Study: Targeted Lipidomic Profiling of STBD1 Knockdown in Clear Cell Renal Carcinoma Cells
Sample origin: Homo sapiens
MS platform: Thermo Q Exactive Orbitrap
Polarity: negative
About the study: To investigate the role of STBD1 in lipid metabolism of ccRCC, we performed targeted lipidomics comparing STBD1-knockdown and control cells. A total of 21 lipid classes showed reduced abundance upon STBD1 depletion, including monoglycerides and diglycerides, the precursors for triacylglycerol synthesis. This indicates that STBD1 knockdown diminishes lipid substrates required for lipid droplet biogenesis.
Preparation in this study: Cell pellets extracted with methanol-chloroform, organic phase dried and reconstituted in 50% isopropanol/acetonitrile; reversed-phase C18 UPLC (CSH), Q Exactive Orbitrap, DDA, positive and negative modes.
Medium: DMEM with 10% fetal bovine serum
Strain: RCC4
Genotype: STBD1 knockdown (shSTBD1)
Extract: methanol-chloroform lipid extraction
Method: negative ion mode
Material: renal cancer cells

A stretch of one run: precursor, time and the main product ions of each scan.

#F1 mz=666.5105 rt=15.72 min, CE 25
241.2164; 1000 | 377.2095; 770 | 580.8829; 622 | 152.9948; 596 | 288.2931; 464 | 580.9650; 342 | 580.7946; 298 | 91.9984; 259 | 124.8292; 228

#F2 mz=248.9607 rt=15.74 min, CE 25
112.9844; 1000

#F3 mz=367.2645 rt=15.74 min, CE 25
367.2635; 1000 | 94.9236; 199 | 187.9408; 191 | 210.9774; 135 | 119.0832; 116

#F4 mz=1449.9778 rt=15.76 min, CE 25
281.2483; 1000 | 417.2418; 391 | 253.2172; 349 | 152.9953; 340 | 627.6638; 285 | 474.2506; 269 | 335.2424; 244 | 104.0540; 243 | 193.8726; 241 | 182.9848; 231 | 280.9557; 217 | 149.1076; 207

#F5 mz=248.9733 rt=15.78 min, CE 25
248.9731; 1000 | 112.9844; 18

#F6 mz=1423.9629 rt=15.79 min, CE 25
281.2487; 1000 | 1423.9744; 802 | 829.4340; 482 | 337.9726; 461 | 255.2352; 427

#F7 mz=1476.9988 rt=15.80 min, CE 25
281.2496; 1000 | 1476.9874; 506 | 282.2522; 430 | 856.4651; 294 | 631.0744; 276 | 229.2083; 254 | 252.3130; 251 | 127.1417; 245

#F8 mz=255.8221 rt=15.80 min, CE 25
219.8449; 1000 | 119.9453; 65 | 170.0887; 37

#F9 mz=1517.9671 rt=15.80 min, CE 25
580.8348; 1000 | 580.9280; 742 | 281.2479; 631 | 78.0490; 595 | 97.4804; 525 | 105.1223; 473 | 1132.0979; 471 | 599.5763; 456 | 1033.3651; 436 | 1211.3284; 414 | 377.1006; 384

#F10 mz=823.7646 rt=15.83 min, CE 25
580.8798; 1000 | 751.9426; 257 | 155.0446; 238 | 143.0992; 233 | 145.9567; 231 | 555.0697; 219

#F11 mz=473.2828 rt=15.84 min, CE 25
473.2816; 1000 | 97.4800; 316 | 97.4730; 84 | 230.4135; 47 | 316.7666; 42 | 159.2869; 40 | 217.5003; 38 | 446.0126; 35 | 101.4864; 35 | 90.7609; 34

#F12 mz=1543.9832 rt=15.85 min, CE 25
97.4765; 1000 | 953.4171; 784 | 611.5184; 756 | 649.2631; 726 | 185.6612; 708 | 695.9846; 690 | 134.1599; 656 | 124.1115; 642 | 85.0861; 588 | 263.0702; 576 | 110.1897; 536

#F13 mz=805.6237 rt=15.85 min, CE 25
627.5225; 1000 | 759.6182; 363 | 710.6208; 112 | 261.7656; 106 | 101.1272; 102 | 87.9275; 99 | 357.0461; 96 | 152.9457; 85

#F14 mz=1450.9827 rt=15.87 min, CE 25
281.2484; 1000 | 253.2177; 456 | 1100.2172; 375 | 444.7359; 262 | 605.1006; 247 | 134.0383; 233 | 269.7142; 230 | 132.8717; 219 | 102.0936; 218 | 120.9599; 218

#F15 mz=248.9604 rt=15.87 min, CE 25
112.9844; 1000

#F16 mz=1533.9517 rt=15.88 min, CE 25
514.6246; 1000 | 1055.8896; 842 | 1064.7142; 780 | 180.9529; 773 | 354.7283; 760 | 281.2504; 757 | 609.2855; 750 | 111.7400; 714 | 97.4775; 712 | 301.8726; 684 | 118.2980; 682 | 93.7878; 659 | 92.3290; 641 | 94.1850; 603

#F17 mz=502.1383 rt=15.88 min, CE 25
456.1307; 1000 | 326.3413; 376 | 149.0420; 374 | 93.8737; 357 | 158.9970; 355

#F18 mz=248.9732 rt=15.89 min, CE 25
248.9731; 1000 | 112.9843; 22

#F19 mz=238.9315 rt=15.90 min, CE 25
102.9556; 1000 | 195.1393; 176 | 112.9841; 119 | 136.9505; 66 | 101.0500; 54 | 130.0158; 53

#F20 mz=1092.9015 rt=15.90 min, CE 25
255.2328; 1000 | 646.6126; 163 | 790.6534; 155 | 113.0228; 122 | 365.3412; 114 | 742.9704; 86 | 710.1066; 69 | 478.5562; 66 | 293.3365; 66 | 85.8975; 60

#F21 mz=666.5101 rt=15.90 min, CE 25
241.2171; 1000 | 377.2099; 717 | 288.2924; 496 | 395.2222; 419 | 152.9948; 411 | 210.7721; 279 | 137.0215; 277 | 85.9533; 259 | 356.8128; 257 | 295.9413; 247 | 234.2331; 245 | 484.8549; 244 | 128.0162; 243

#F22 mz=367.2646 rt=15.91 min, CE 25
367.2645; 1000 | 97.4804; 186 | 94.9232; 149 | 222.4370; 102 | 76.2168; 100 | 97.4748; 97 | 279.2569; 81

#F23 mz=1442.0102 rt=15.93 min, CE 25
281.2478; 1000 | 152.9943; 603 | 267.2327; 428 | 417.2428; 340 | 699.4880; 249 | 78.9571; 221 | 685.4747; 190 | 435.2530; 141 | 152.9834; 140 | 728.5876; 120 | 226.0849; 114 | 88.0443; 113 | 271.1918; 112 | 166.1606; 111 | 76.8708; 98

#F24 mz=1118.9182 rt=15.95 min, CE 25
281.2489; 1000 | 646.6141; 150 | 790.6545; 128 | 113.0230; 124 | 808.6625; 92 | 194.0504; 80 | 89.0996; 61 | 219.0235; 60 | 328.2408; 57

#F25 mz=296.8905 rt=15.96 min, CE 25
92.9266; 1000 | 102.9554; 667 | 230.1828; 191 | 129.9930; 114 | 114.0812; 97 | 102.0186; 92

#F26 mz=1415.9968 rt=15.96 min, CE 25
281.2488; 1000 | 152.9954; 637 | 1302.9919; 427 | 1186.7527; 411 | 821.1472; 386 | 947.7977; 372 | 161.7992; 367 | 389.8333; 351 | 116.9620; 336 | 267.2353; 330 | 161.0905; 325 | 385.8323; 293

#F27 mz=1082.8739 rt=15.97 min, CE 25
580.9176; 1000 | 580.9943; 717 | 1009.3225; 514 | 580.8334; 510 | 177.9668; 473 | 300.2024; 455

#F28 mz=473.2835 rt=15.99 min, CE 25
473.2829; 1000 | 97.4773; 177 | 133.2132; 55 | 161.4038; 55 | 234.9393; 54 | 135.0906; 51 | 92.7402; 48 | 183.7204; 47

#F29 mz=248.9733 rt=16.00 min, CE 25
248.9731; 1000 | 112.9844; 21

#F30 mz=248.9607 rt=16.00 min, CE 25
112.9844; 1000
